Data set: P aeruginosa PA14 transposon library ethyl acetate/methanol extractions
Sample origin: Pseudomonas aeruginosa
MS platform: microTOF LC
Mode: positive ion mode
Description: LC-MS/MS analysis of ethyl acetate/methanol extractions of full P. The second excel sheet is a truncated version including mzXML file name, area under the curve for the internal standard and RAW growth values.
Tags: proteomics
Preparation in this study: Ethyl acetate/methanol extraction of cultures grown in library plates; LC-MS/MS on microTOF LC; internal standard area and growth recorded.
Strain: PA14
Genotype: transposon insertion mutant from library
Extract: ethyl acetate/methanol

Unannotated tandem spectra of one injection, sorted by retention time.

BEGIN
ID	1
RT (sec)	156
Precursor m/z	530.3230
Peak	m/z	Relative
1	229.1591	999
2	155.0846	322
3	383.2296	229
4	230.1598	213
5	127.0865	202
6	286.1854	161
7	274.1546	141
8	217.1319	139
9	245.1264	125
10	120.0854	118
END

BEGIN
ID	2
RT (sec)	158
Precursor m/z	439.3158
Peak	m/z	Relative
1	229.1570	999
2	326.2113	712
3	183.1529	660
4	211.1473	486
5	98.0625	125
6	327.2113	109
7	86.0981	108
8	70.0675	100
9	184.1557	76
10	230.1613	68
END

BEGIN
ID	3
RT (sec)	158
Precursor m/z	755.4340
Peak	m/z	Relative
1	229.1584	999
2	440.2513	724
3	212.1067	700
4	441.2557	140
5	309.1487	108
6	184.1118	97
7	230.1578	93
8	316.1560	87
9	195.0784	84
10	413.2052	84
END

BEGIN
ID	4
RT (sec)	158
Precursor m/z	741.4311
Peak	m/z	Relative
1	230.1172	999
2	365.2186	616
3	512.2908	516
4	484.2917	378
5	337.2285	342
6	252.1391	328
7	183.1535	279
8	155.0811	256
9	485.2980	209
10	594.3211	183
END

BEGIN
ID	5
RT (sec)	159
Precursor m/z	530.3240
Peak	m/z	Relative
1	229.1558	999
2	155.0833	406
3	286.1834	158
4	230.1605	135
5	217.1363	131
6	127.0911	130
7	245.1356	106
8	302.1477	106
9	371.2125	93
10	412.6753	75
END

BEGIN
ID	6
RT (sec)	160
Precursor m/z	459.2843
Peak	m/z	Relative
1	263.1433	999
2	360.1925	408
3	169.1345	224
4	197.1335	156
5	361.1978	116
6	264.1475	85
7	195.1156	78
8	72.0833	68
9	98.0607	65
10	364.2243	62
END

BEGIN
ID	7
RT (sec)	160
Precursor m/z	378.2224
Peak	m/z	Relative
1	229.1558	999
2	230.1586	490
3	120.0858	233
4	263.1382	170
5	183.1541	150
6	86.0981	137
7	212.1052	137
8	201.1363	113
9	103.0649	110
10	221.0573	110
END

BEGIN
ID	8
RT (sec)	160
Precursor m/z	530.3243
Peak	m/z	Relative
1	229.1581	999
2	155.0839	282
3	127.0869	194
4	383.2295	137
5	286.1788	136
6	230.1594	120
7	183.1510	94
8	245.1318	68
9	217.1341	67
10	384.2372	52
END

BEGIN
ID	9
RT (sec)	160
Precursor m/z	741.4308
Peak	m/z	Relative
1	230.1157	999
2	512.2923	535
3	337.2216	532
4	484.2873	457
5	155.0847	433
6	229.1595	291
7	183.1541	257
8	594.3267	213
9	252.1343	196
10	217.1402	193
END

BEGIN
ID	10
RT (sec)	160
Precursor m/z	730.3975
Peak	m/z	Relative
1	244.1697	999
2	217.1357	289
3	340.1376	136
4	147.1173	109
5	226.1604	95
6	488.2832	81
7	245.1611	75
8	459.2078	60
9	218.1424	56
10	391.2430	55
END

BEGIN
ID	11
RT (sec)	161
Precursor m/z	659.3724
Peak	m/z	Relative
1	344.1861	999
2	169.0978	293
3	227.1033	282
4	199.1106	217
5	316.1723	201
6	298.1583	167
7	345.1883	150
8	413.2172	134
9	491.2451	127
10	217.1345	102
END

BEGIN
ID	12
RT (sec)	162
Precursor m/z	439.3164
Peak	m/z	Relative
1	183.1525	999
2	211.1470	989
3	229.1578	260
4	86.0986	130
5	116.0732	115
6	212.1493	103
7	326.2114	94
8	70.0666	75
9	184.1561	69
10	324.2327	52
END

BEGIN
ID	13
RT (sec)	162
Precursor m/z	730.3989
Peak	m/z	Relative
1	244.1693	999
2	217.1352	196
3	340.1344	141
4	488.2806	130
5	245.1644	99
6	226.1569	92
7	147.1147	83
8	459.2054	70
9	391.2315	46
END

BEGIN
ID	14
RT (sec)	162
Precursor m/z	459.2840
Peak	m/z	Relative
1	263.1430	999
2	360.1924	610
3	169.1335	249
4	197.1326	201
5	98.0600	136
6	361.1934	122
7	70.0636	103
8	364.2274	89
9	264.1437	78
10	198.1371	67
END

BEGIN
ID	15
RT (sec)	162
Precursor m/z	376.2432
Peak	m/z	Relative
1	229.1583	999
2	120.0855	254
3	183.1506	155
4	230.1636	147
5	245.1333	147
6	341.1690	107
7	260.1559	104
8	283.0500	104
9	267.1311	96
10	338.1852	96
END

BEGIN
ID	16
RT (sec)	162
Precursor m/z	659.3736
Peak	m/z	Relative
1	344.1834	999
2	227.1034	338
3	169.0980	183
4	229.1316	180
5	199.1129	141
6	141.1045	135
7	345.1889	119
8	413.2143	116
9	316.1729	111
10	217.1393	104
END

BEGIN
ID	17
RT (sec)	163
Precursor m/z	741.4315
Peak	m/z	Relative
1	230.1169	999
2	512.2841	957
3	484.2905	832
4	337.2255	707
5	365.2220	659
6	183.1503	466
7	155.0807	424
8	371.2114	337
9	252.1373	296
10	285.2008	292
END

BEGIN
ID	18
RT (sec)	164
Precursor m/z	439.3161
Peak	m/z	Relative
1	211.1465	999
2	183.1505	882
3	229.1557	230
4	326.2070	160
5	116.0737	141
6	70.0668	110
7	212.1491	108
8	86.0986	100
9	184.1544	67
10	98.0623	59
END

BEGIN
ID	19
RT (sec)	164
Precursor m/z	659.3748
Peak	m/z	Relative
1	344.1840	999
2	227.1073	492
3	169.0997	250
4	141.1040	207
5	491.2515	159
6	199.1100	141
7	229.1201	133
8	345.1849	133
9	120.0830	115
10	316.1657	105
END

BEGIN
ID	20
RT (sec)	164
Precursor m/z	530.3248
Peak	m/z	Relative
1	229.1572	999
2	155.0845	211
3	286.1749	159
4	383.2299	146
5	127.0888	137
6	217.1373	120
7	230.1609	104
8	245.1283	55
9	287.1826	50
10	384.2232	45
END

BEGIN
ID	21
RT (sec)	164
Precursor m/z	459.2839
Peak	m/z	Relative
1	263.1440	999
2	360.1925	688
3	197.1293	502
4	169.1368	363
5	195.1158	223
6	264.1495	165
7	361.2049	148
8	110.0776	88
9	273.1440	78
10	126.0518	72
END

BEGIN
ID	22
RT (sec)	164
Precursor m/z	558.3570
Peak	m/z	Relative
1	360.1930	999
2	263.1412	779
3	361.1939	174
4	70.0676	138
5	264.1459	96
6	195.1158	74
7	171.1515	73
END

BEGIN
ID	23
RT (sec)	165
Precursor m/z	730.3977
Peak	m/z	Relative
1	244.1645	999
2	217.1320	185
3	147.1192	178
4	391.2426	143
5	340.1300	140
6	302.1351	122
7	297.1068	114
8	313.1152	109
9	488.2930	109
10	392.2244	103
END

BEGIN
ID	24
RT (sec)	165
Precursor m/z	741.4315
Peak	m/z	Relative
1	230.1152	999
2	512.2836	469
3	484.2867	391
4	365.2181	315
5	337.2291	233
6	252.1388	202
7	155.0831	192
8	245.1312	186
9	217.1352	178
10	302.1483	162
END

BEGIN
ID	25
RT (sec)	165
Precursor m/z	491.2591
Peak	m/z	Relative
1	376.1669	999
2	217.1353	848
3	245.1285	748
4	263.1367	539
5	201.1146	419
6	229.1102	419
7	181.0957	251
8	116.0728	203
9	360.1806	196
10	231.1189	175
END

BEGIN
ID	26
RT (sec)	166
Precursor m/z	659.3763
Peak	m/z	Relative
1	344.1844	999
2	227.1058	437
3	169.1006	305
4	141.1046	256
5	229.1192	196
6	345.1873	178
7	199.1102	167
8	491.2509	111
9	316.1689	108
10	120.0839	93
END

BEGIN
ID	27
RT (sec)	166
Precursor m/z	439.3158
Peak	m/z	Relative
1	183.1520	999
2	211.1464	940
3	229.1580	267
4	326.2098	189
5	116.0729	121
6	70.0672	116
7	184.1549	111
8	212.1506	108
9	86.0972	92
10	255.1725	68
END

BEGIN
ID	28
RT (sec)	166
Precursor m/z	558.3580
Peak	m/z	Relative
1	360.1938	999
2	263.1418	814
3	361.1984	148
4	264.1441	79
5	171.1513	66
6	126.0596	63
7	362.1981	42
END

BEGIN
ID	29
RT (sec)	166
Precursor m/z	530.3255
Peak	m/z	Relative
1	229.1582	999
2	155.0856	169
3	383.2321	149
4	127.0882	140
5	302.1533	121
6	217.1352	120
7	230.1584	113
8	120.0841	93
9	384.2319	89
10	286.1808	82
END

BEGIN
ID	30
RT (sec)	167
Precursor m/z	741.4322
Peak	m/z	Relative
1	230.1152	999
2	512.2748	580
3	183.1528	458
4	337.2306	370
5	484.2887	358
6	245.1363	300
7	155.0873	287
8	594.3205	269
9	365.2258	266
10	485.2909	241
END

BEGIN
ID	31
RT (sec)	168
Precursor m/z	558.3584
Peak	m/z	Relative
1	263.1420	999
2	360.1933	903
3	361.1970	183
4	264.1447	109
5	126.0602	69
6	171.1506	63
7	195.1156	47
8	199.1460	42
END

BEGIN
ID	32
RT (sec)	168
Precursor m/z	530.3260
Peak	m/z	Relative
1	229.1589	999
2	155.0836	315
3	286.1801	187
4	127.0898	139
5	217.1351	121
6	383.2277	111
7	120.0852	104
8	230.1607	102
9	284.1389	64
10	245.1308	59
END

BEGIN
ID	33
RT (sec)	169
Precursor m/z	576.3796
Peak	m/z	Relative
1	223.1581	999
2	251.1525	743
3	183.1492	436
4	211.1454	430
5	326.2093	324
6	110.0741	248
7	229.1559	210
8	178.1359	128
9	439.2872	104
10	327.2084	98
END

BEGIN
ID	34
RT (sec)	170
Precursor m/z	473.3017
Peak	m/z	Relative
1	229.1562	999
2	217.1367	348
3	120.0843	221
4	245.1251	99
5	247.0402	91
6	70.0682	83
7	211.1474	73
8	183.1528	66
9	199.1858	66
10	239.0883	63
END

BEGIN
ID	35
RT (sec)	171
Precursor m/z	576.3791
Peak	m/z	Relative
1	223.1553	999
2	211.1454	872
3	183.1503	688
4	251.1519	681
5	110.0731	433
6	326.2068	369
7	212.1432	195
8	229.1608	181
9	178.1350	165
10	184.1524	160
END

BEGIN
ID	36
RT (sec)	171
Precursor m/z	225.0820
Peak	m/z	Relative
1	179.0619	999
2	207.0568	369
3	180.0654	202
4	215.1828	75
5	196.0855	61
6	137.0073	55
7	197.0719	55
8	130.0334	45
9	159.9719	45
10	170.0578	44
END

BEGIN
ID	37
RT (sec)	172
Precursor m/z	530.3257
Peak	m/z	Relative
1	229.1577	999
2	155.0838	337
3	127.0895	204
4	230.1616	85
5	284.1439	77
6	383.2315	52
7	302.1529	52
8	274.1551	51
9	217.1342	50
END

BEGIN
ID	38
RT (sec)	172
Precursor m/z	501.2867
Peak	m/z	Relative
1	230.1167	999
2	155.0828	365
3	233.1316	294
4	183.1518	291
5	337.2235	287
6	229.1015	263
7	213.0893	230
8	217.1313	206
9	261.1266	199
10	70.0670	141
END

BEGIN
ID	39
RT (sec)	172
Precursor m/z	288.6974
Peak	m/z	Relative
1	110.0726	999
2	223.1586	624
3	178.1357	509
4	251.1522	373
5	179.1385	188
6	181.1119	138
7	95.0606	132
8	155.0922	130
9	93.0455	109
10	70.0655	107
END

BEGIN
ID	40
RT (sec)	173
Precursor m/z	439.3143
Peak	m/z	Relative
1	229.1532	999
2	326.2088	571
3	183.1469	213
4	211.1398	187
5	126.0524	169
6	71.0855	115
7	86.0979	113
8	394.7077	108
9	327.2072	105
10	230.1607	87
END

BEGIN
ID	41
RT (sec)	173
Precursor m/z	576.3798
Peak	m/z	Relative
1	223.1582	999
2	211.1470	616
3	251.1525	608
4	183.1520	558
5	110.0768	333
6	326.2058	312
7	178.1357	272
8	327.2106	201
9	229.1571	198
10	461.2786	180
END

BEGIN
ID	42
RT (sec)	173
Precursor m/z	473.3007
Peak	m/z	Relative
1	229.1554	999
2	217.1388	371
3	120.0847	151
4	247.0529	123
5	344.2248	110
6	359.8179	108
7	116.0752	105
8	183.1505	100
9	222.0813	93
10	70.0682	90
END

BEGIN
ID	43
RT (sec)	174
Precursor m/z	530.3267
Peak	m/z	Relative
1	229.1582	999
2	155.0848	278
3	127.0893	174
4	230.1600	105
5	284.1426	50
6	302.1529	50
7	70.0674	47
8	120.0844	46
END

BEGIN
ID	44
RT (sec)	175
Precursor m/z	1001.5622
Peak	m/z	Relative
1	337.2259	999
2	230.1133	605
3	594.3227	452
4	261.1260	400
5	365.2240	312
6	183.1528	308
7	155.0831	210
8	245.1275	201
9	136.0778	190
10	772.4051	190
END

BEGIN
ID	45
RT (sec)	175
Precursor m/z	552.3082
Peak	m/z	Relative
1	439.1913	999
2	229.1516	428
3	183.1505	238
4	211.1442	198
5	326.2111	164
6	440.2028	161
7	512.2455	141
8	294.1261	123
9	342.1348	118
10	492.1496	106
END

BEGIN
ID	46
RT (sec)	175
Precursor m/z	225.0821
Peak	m/z	Relative
1	179.0612	999
2	207.0576	264
3	170.0589	246
4	180.0639	138
5	152.0559	79
6	171.0699	70
7	181.0776	64
8	153.0432	56
9	208.0788	50
10	225.0783	50
END

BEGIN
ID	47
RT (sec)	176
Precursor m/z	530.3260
Peak	m/z	Relative
1	229.1582	999
2	155.0835	298
3	127.0897	228
4	284.1419	75
5	230.1605	70
6	70.0670	59
7	302.1523	48
8	120.0826	43
9	183.1530	41
END

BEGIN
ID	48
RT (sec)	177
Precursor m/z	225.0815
Peak	m/z	Relative
1	179.0618	999
2	207.0588	370
3	180.0655	256
4	152.0504	110
5	153.0483	98
6	208.0531	61
7	197.0742	57
8	181.0721	42
9	129.0614	41
END

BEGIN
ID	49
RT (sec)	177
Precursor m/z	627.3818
Peak	m/z	Relative
1	383.2314	999
2	229.1587	352
3	286.1756	252
4	155.0805	219
5	245.1327	203
6	429.6649	197
7	211.1444	170
8	530.2899	152
9	384.2302	146
10	337.2254	118
END

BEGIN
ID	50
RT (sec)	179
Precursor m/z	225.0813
Peak	m/z	Relative
1	179.0619	999
2	207.0565	206
3	208.0614	107
4	197.0720	92
5	152.0501	86
6	180.0667	79
7	153.0492	55
8	171.0621	51
9	181.0797	43
END

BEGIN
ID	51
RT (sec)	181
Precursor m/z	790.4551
Peak	m/z	Relative
1	229.1556	999
2	383.2287	991
3	261.1252	241
4	384.2314	228
5	530.2938	210
6	233.1302	201
7	286.1793	194
8	155.0842	179
9	408.1873	171
10	217.1384	163
END

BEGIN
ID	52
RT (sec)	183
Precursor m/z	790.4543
Peak	m/z	Relative
1	383.2310	999
2	229.1577	657
3	286.1785	259
4	233.1307	211
5	530.3030	164
6	245.1331	131
7	261.1295	128
8	390.1871	108
9	155.0866	107
10	384.2385	102
END

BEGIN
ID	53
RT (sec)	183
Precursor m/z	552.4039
Peak	m/z	Relative
1	229.1566	999
2	211.1478	432
3	183.1504	272
4	230.1560	220
5	439.2873	140
6	306.2174	57
7	86.1007	45
8	296.2295	42
9	132.0841	40
10	230.0289	40
END

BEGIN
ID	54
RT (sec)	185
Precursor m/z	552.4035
Peak	m/z	Relative
1	229.1568	999
2	211.1458	604
3	183.1519	274
4	324.2251	93
5	230.1570	88
6	86.0981	51
7	421.2867	45
8	212.1492	42
END

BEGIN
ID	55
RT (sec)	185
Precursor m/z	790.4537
Peak	m/z	Relative
1	383.2321	999
2	229.1572	544
3	286.1790	325
4	384.2316	321
5	261.1251	262
6	233.1283	218
7	530.2989	147
8	408.1953	117
9	155.0843	110
10	230.1577	104
END

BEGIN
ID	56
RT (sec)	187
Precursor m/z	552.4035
Peak	m/z	Relative
1	229.1575	999
2	211.1464	364
3	183.1522	249
4	324.2323	148
5	306.2167	92
6	230.1604	84
7	86.0981	52
8	184.1510	51
END

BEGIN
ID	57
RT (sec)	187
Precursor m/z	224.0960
Peak	m/z	Relative
1	179.0630	999
2	207.0575	418
3	180.0654	249
4	152.0539	89
5	171.0552	60
6	196.0837	60
7	197.0691	55
8	208.0638	51
9	181.0771	46
END

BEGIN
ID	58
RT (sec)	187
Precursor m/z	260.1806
Peak	m/z	Relative
1	175.0641	999
2	159.0722	465
3	162.0598	353
4	172.0817	195
5	187.0989	172
6	185.0882	158
7	188.0692	158
8	169.1286	139
9	202.1025	116
10	130.0264	112
END

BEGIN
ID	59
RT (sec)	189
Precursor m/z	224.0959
Peak	m/z	Relative
1	179.0623	999
2	207.0594	250
3	180.0667	101
4	153.0487	65
5	152.0498	63
6	170.0648	55
7	171.0610	55
8	208.0597	51
9	197.0746	41
END

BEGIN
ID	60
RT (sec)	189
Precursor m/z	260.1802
Peak	m/z	Relative
1	175.0677	999
2	159.0719	644
3	188.0745	547
4	147.0655	451
5	173.0891	444
6	176.0619	422
7	172.0794	399
8	258.1458	311
9	146.0629	303
10	137.0676	259
END

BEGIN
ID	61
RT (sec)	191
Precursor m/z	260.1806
Peak	m/z	Relative
1	175.0648	999
2	159.0726	534
3	146.0623	210
4	176.0721	198
5	186.0907	144
6	188.0711	126
7	165.0423	98
8	168.0363	98
9	118.0686	95
10	120.0576	86
END

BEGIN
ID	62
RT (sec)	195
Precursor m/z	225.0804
Peak	m/z	Relative
1	179.0612	999
2	207.0565	563
3	180.0657	231
4	178.0310	210
5	197.0744	138
6	120.0504	119
7	208.0534	89
8	152.0546	82
9	147.0864	68
10	153.0514	68
END

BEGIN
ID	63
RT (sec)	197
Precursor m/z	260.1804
Peak	m/z	Relative
1	175.0682	999
2	159.0687	909
3	147.0692	611
4	146.0614	474
5	188.0698	388
6	176.0680	377
7	186.0923	262
8	242.1592	180
9	160.1660	137
10	158.0596	129
END

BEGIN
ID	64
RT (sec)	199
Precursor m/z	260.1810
Peak	m/z	Relative
1	175.0653	999
2	159.0682	432
3	188.0715	300
4	176.0732	243
5	146.0632	227
6	147.0720	224
7	162.0555	205
8	186.0592	189
9	242.1486	157
10	189.0792	122
END

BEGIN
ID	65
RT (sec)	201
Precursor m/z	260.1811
Peak	m/z	Relative
1	175.0657	999
2	159.0710	407
3	172.0748	341
4	146.0606	299
5	186.0905	254
6	188.0715	244
7	176.0646	210
8	163.0577	130
9	158.0630	128
10	147.0665	121
END

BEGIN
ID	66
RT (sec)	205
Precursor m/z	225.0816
Peak	m/z	Relative
1	179.0637	999
2	207.0580	376
3	180.0644	164
4	152.0534	94
5	208.0602	80
6	197.0721	65
7	153.0486	62
8	171.0576	51
END

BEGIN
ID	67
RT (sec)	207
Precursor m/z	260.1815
Peak	m/z	Relative
1	175.0642	999
2	159.0712	602
3	172.0777	222
4	176.0679	175
5	188.0701	131
6	146.0634	126
7	147.0680	115
8	200.1047	107
9	186.0620	82
10	199.0961	79
END

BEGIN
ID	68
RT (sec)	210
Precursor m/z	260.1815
Peak	m/z	Relative
1	175.0667	999
2	159.0702	324
3	186.0912	180
4	176.0714	168
5	172.0754	160
6	146.0637	149
7	147.0689	134
8	188.0719	129
9	162.0556	96
10	173.0862	70
END

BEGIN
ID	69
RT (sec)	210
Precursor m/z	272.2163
Peak	m/z	Relative
1	270.1943	999
2	159.0737	356
3	185.0847	323
4	186.0924	226
5	172.0865	182
6	202.1026	121
7	130.0723	113
8	184.0846	105
9	173.0840	97
10	160.0691	89
END

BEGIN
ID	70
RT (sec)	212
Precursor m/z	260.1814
Peak	m/z	Relative
1	175.0642	999
2	159.0697	639
3	146.0622	251
4	186.0890	251
5	147.0693	193
6	176.0726	182
7	189.0807	125
8	158.0657	108
9	172.0787	105
10	188.0792	92
END

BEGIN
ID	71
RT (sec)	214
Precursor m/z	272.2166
Peak	m/z	Relative
1	159.0705	999
2	184.0807	665
3	172.0789	424
4	270.1918	373
5	185.0811	173
6	160.0686	161
7	175.0560	161
8	158.0669	110
9	222.1382	99
10	168.0799	93
END

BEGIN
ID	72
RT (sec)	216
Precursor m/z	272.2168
Peak	m/z	Relative
1	159.0680	999
2	172.0770	860
3	184.0764	829
4	270.1913	666
5	185.0860	510
6	186.0926	301
7	160.0916	230
8	158.0614	216
9	173.0867	163
10	198.0966	152
END

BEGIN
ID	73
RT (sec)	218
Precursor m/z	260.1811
Peak	m/z	Relative
1	175.0649	999
2	159.0700	394
3	147.0690	194
4	176.0708	187
5	146.0632	137
6	188.0720	120
7	186.0887	112
8	172.0795	107
9	258.1757	75
10	183.0704	70
END

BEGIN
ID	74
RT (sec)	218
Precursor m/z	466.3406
Peak	m/z	Relative
1	412.2834	999
2	337.2528	950
3	319.2466	508
4	209.1337	472
5	227.1521	416
6	413.2932	338
7	213.1776	240
8	197.1385	221
9	295.2386	219
10	338.2493	197
END

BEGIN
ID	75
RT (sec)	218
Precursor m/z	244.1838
Peak	m/z	Relative
1	159.0719	999
2	172.0783	854
3	186.0889	363
4	175.0619	245
5	160.0800	241
6	184.0803	182
7	147.0827	168
8	217.0759	168
9	185.0793	163
10	200.1046	145
END

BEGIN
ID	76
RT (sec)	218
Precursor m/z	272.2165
Peak	m/z	Relative
1	184.0782	999
2	270.1875	937
3	172.0788	470
4	159.0731	308
5	185.0831	297
6	160.0782	203
7	187.0965	203
8	100.9981	159
9	199.1051	148
10	200.0776	145
END

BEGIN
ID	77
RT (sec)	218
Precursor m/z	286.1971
Peak	m/z	Relative
1	270.1898	999
2	159.0671	774
3	184.0781	494
4	172.0735	456
5	212.1061	351
6	198.0930	252
7	160.0718	236
8	271.1884	236
9	191.0402	230
10	185.0516	220
END

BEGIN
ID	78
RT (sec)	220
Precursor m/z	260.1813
Peak	m/z	Relative
1	175.0650	999
2	159.0697	385
3	147.0690	189
4	176.0690	188
5	186.0875	171
6	172.0777	136
7	188.0714	135
8	146.0590	129
9	162.0561	108
10	184.0827	74
END

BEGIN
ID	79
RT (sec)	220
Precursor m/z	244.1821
Peak	m/z	Relative
1	159.0704	999
2	175.0628	329
3	172.0776	207
4	146.0641	204
5	242.1522	204
6	185.0877	161
7	184.0779	155
8	186.0873	146
9	120.0806	116
10	168.0853	116
END

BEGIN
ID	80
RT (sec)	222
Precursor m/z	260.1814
Peak	m/z	Relative
1	175.0655	999
2	159.0698	466
3	147.0694	253
4	186.0925	217
5	188.0753	215
6	172.0797	153
7	162.0580	112
8	174.0555	92
9	176.0691	89
10	158.0649	87
END

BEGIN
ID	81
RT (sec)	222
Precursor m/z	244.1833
Peak	m/z	Relative
1	159.0730	999
2	172.0795	356
3	173.0826	221
4	176.0697	151
5	184.0767	142
6	160.0688	102
7	242.1575	74
8	223.7850	72
9	181.0949	70
10	131.0676	68
END

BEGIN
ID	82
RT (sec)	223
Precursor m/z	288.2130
Peak	m/z	Relative
1	286.1833	999
2	198.0973	678
3	159.0683	605
4	184.0718	521
5	270.1840	505
6	158.0613	489
7	185.0855	410
8	271.1896	405
9	175.0647	384
10	172.0778	379
END

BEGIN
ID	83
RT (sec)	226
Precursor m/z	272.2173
Peak	m/z	Relative
1	159.0701	999
2	270.1894	992
3	184.0802	753
4	172.0784	644
5	185.0860	639
6	168.0842	312
7	186.0912	177
8	160.0740	167
9	175.0661	123
10	173.0809	111
END

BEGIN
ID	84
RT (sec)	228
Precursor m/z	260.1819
Peak	m/z	Relative
1	175.0641	999
2	159.0710	964
3	186.0926	426
4	172.0788	287
5	188.0741	208
6	147.0695	178
7	162.0587	167
8	146.0622	101
9	176.0679	94
10	173.0804	91
END

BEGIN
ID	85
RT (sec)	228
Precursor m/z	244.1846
Peak	m/z	Relative
1	159.0706	999
2	172.0784	409
3	184.0763	238
4	242.1552	182
5	160.0755	168
6	185.0821	139
7	186.0690	85
8	175.0649	79
9	131.0703	68
10	173.0828	50
END

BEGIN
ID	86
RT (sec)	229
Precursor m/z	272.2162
Peak	m/z	Relative
1	159.0707	999
2	270.1870	869
3	184.0770	842
4	185.0843	546
5	172.0771	503
6	175.0637	258
7	173.0830	249
8	160.0725	171
9	168.0784	141
10	183.0818	128
END

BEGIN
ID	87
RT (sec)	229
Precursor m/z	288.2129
Peak	m/z	Relative
1	270.1876	999
2	159.0724	656
3	286.1811	549
4	198.0903	281
5	175.0687	263
6	160.0762	229
7	145.0527	185
8	271.1943	174
9	184.0801	164
10	185.0807	138
END

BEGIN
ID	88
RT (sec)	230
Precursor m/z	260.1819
Peak	m/z	Relative
1	175.0647	999
2	159.0697	870
3	186.0937	369
4	172.0779	271
5	147.0705	233
6	146.0616	207
7	162.0569	176
8	158.0628	158
9	176.0692	145
10	188.0720	113
END

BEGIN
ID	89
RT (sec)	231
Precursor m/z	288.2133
Peak	m/z	Relative
1	270.1888	999
2	159.0718	546
3	271.1895	265
4	286.1841	264
5	172.0768	223
6	175.0644	144
7	160.0744	134
8	184.0774	115
9	198.0905	92
10	173.0902	87
END

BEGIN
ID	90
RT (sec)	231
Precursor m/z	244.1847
Peak	m/z	Relative
1	159.0724	999
2	172.0796	456
3	242.1564	448
4	175.0671	273
5	184.0851	194
6	185.0844	160
7	130.0702	139
8	198.0963	137
9	173.0844	114
10	188.0775	112
END

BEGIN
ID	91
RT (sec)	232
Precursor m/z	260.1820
Peak	m/z	Relative
1	175.0653	999
2	159.0698	830
3	147.0701	334
4	172.0762	246
5	186.0919	180
6	162.0562	160
7	188.0728	139
8	146.0629	119
9	176.0701	110
10	184.0789	108
END

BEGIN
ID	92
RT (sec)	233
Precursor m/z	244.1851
Peak	m/z	Relative
1	159.0711	999
2	175.0631	450
3	172.0764	284
4	160.0756	220
5	242.1501	152
6	185.0748	142
7	184.0755	128
8	173.0812	114
9	188.0695	108
10	204.0551	72
END

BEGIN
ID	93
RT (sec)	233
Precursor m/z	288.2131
Peak	m/z	Relative
1	286.1816	999
2	159.0681	693
3	175.0655	680
4	270.1840	449
5	184.0779	405
6	158.0604	327
7	176.0712	265
8	188.0683	247
9	199.1001	228
10	186.0862	215
END

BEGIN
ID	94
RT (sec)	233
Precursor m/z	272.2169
Peak	m/z	Relative
1	159.0711	999
2	270.1891	674
3	185.0883	609
4	172.0783	564
5	184.0792	543
6	186.0909	181
7	160.0736	179
8	173.0802	116
9	198.0975	92
10	187.0965	86
END

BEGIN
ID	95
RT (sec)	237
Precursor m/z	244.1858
Peak	m/z	Relative
1	159.0714	999
2	172.0795	258
3	160.0754	123
4	184.0787	109
5	185.0877	58
6	173.0811	46
END

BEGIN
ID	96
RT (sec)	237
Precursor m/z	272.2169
Peak	m/z	Relative
1	270.1883	999
2	159.0697	873
3	172.0782	724
4	184.0780	669
5	185.0843	436
6	186.0945	167
7	160.0743	124
8	198.1011	110
9	168.0814	103
10	173.0860	75
END

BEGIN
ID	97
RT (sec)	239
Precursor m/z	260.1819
Peak	m/z	Relative
1	175.0661	999
2	159.0709	348
3	188.0737	232
4	147.0704	184
5	186.0911	144
6	146.0623	130
7	176.0706	117
8	172.0798	84
9	162.0597	79
10	189.0808	48
END

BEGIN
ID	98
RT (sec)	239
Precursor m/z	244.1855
Peak	m/z	Relative
1	159.0704	999
2	172.0787	176
3	186.0610	98
4	173.0849	67
5	160.0726	55
END

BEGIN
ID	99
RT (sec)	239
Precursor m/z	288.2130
Peak	m/z	Relative
1	286.1845	999
2	175.0652	675
3	158.0609	349
4	184.0771	299
5	159.0704	294
6	130.0682	235
7	198.0932	203
8	162.0590	200
9	212.0998	198
10	188.0745	183
END

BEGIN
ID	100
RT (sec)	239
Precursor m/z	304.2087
Peak	m/z	Relative
1	286.1820	999
2	198.0916	287
3	159.0680	261
4	287.1825	216
5	162.0546	186
6	226.1179	179
7	146.0633	125
8	158.0621	125
9	185.0913	120
10	130.0674	113
END

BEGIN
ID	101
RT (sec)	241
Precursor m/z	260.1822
Peak	m/z	Relative
1	159.0709	999
2	175.0663	970
3	186.0932	368
4	162.0587	307
5	172.0797	226
6	147.0700	184
7	188.0750	152
8	176.0717	125
9	158.0626	105
10	146.0628	89
END

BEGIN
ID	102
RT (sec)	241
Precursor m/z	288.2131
Peak	m/z	Relative
1	286.1826	999
2	159.0705	724
3	175.0671	657
4	186.0573	392
5	172.0779	360
6	188.0737	297
7	158.0619	291
8	198.0937	291
9	160.0801	278
10	200.0706	278
END

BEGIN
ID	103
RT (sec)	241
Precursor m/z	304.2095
Peak	m/z	Relative
1	286.1821	999
2	175.0660	245
3	176.0728	196
4	174.0556	166
5	159.0694	150
6	200.0744	143
7	287.1886	143
8	284.1665	124
9	198.0864	114
10	186.0605	103
END

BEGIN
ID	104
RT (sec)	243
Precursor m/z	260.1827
Peak	m/z	Relative
1	159.0705	999
2	175.0656	708
3	186.0929	406
4	172.0780	299
5	162.0575	239
6	176.0696	149
7	147.0700	147
8	188.0721	128
9	158.0620	122
10	146.0628	105
END

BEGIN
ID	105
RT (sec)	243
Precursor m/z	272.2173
Peak	m/z	Relative
1	159.0706	999
2	270.1857	796
3	172.0769	504
4	184.0775	473
5	185.0860	370
6	186.0904	196
7	198.0881	133
8	158.0670	83
9	160.0725	78
10	168.0805	76
END

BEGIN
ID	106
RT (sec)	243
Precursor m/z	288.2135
Peak	m/z	Relative
1	175.0637	999
2	159.0721	822
3	286.1815	734
4	186.0665	338
5	162.0584	309
6	198.0944	248
7	184.0804	241
8	176.0726	216
9	147.0676	197
10	173.0786	187
END

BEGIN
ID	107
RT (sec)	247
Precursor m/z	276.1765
Peak	m/z	Relative
1	274.1851	999
2	175.0652	856
3	188.0737	429
4	178.0565	255
5	160.0667	238
6	159.0687	234
7	273.2041	193
8	172.0770	169
9	196.0767	157
10	146.0637	145
END

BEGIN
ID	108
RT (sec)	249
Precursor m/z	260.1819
Peak	m/z	Relative
1	175.0658	999
2	147.0699	207
3	188.0724	176
4	176.0698	107
5	146.0631	103
6	189.0778	44
END

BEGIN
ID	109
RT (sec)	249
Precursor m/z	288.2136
Peak	m/z	Relative
1	286.1802	999
2	175.0659	793
3	159.0694	717
4	188.0762	374
5	184.0785	294
6	198.0945	282
7	147.0698	241
8	172.0777	234
9	176.0713	217
10	270.1939	193
END

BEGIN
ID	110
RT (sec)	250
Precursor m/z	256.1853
Peak	m/z	Relative
1	175.0648	999
2	186.0562	889
3	159.0706	394
4	188.0730	183
5	146.0599	149
6	202.0931	117
7	172.0800	110
8	200.0751	101
9	198.0967	89
10	226.0791	82
END

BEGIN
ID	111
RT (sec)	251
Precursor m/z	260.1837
Peak	m/z	Relative
1	175.0667	999
2	147.0710	231
3	188.0735	165
4	176.0697	122
5	146.0638	93
6	189.0793	45
END

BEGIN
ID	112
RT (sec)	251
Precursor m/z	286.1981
Peak	m/z	Relative
1	184.0775	999
2	159.0728	798
3	198.0938	687
4	172.0774	588
5	175.0626	565
6	186.0653	495
7	199.0987	463
8	185.0833	457
9	284.2044	405
10	146.0670	358
END

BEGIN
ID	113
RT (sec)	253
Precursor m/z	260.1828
Peak	m/z	Relative
1	175.0661	999
2	147.0712	210
3	188.0733	183
4	146.0626	126
5	176.0698	101
6	189.0801	52
END

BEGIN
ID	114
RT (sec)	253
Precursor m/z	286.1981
Peak	m/z	Relative
1	159.0710	999
2	198.0937	709
3	184.0782	679
4	175.0653	676
5	172.0779	338
6	185.0840	322
7	186.0685	294
8	188.0735	276
9	158.0623	242
10	183.0716	238
END

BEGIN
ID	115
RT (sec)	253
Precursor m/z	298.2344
Peak	m/z	Relative
1	172.0793	999
2	159.0675	742
3	296.1994	445
4	185.0838	351
5	145.0527	320
6	173.0886	304
7	95.0918	273
8	199.1142	242
9	186.0952	234
10	196.0764	234
END

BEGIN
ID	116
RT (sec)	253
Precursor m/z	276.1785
Peak	m/z	Relative
1	274.1835	999
2	175.0646	569
3	176.0682	165
4	146.0635	136
5	273.2078	119
6	188.0738	108
7	159.0681	104
8	189.0751	76
9	147.0693	70
10	178.0544	70
END

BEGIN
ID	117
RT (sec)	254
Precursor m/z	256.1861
Peak	m/z	Relative
1	175.0660	999
2	186.0605	682
3	184.0782	429
4	159.0692	372
5	172.0776	339
6	188.0709	212
7	185.0823	183
8	146.0581	181
9	189.0808	164
10	173.0815	150
END

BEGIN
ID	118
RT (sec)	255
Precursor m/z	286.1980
Peak	m/z	Relative
1	198.0929	999
2	159.0712	821
3	184.0777	659
4	175.0659	435
5	185.0852	270
6	172.0763	254
7	186.0631	237
8	162.0587	179
9	212.1117	166
10	183.0721	161
END
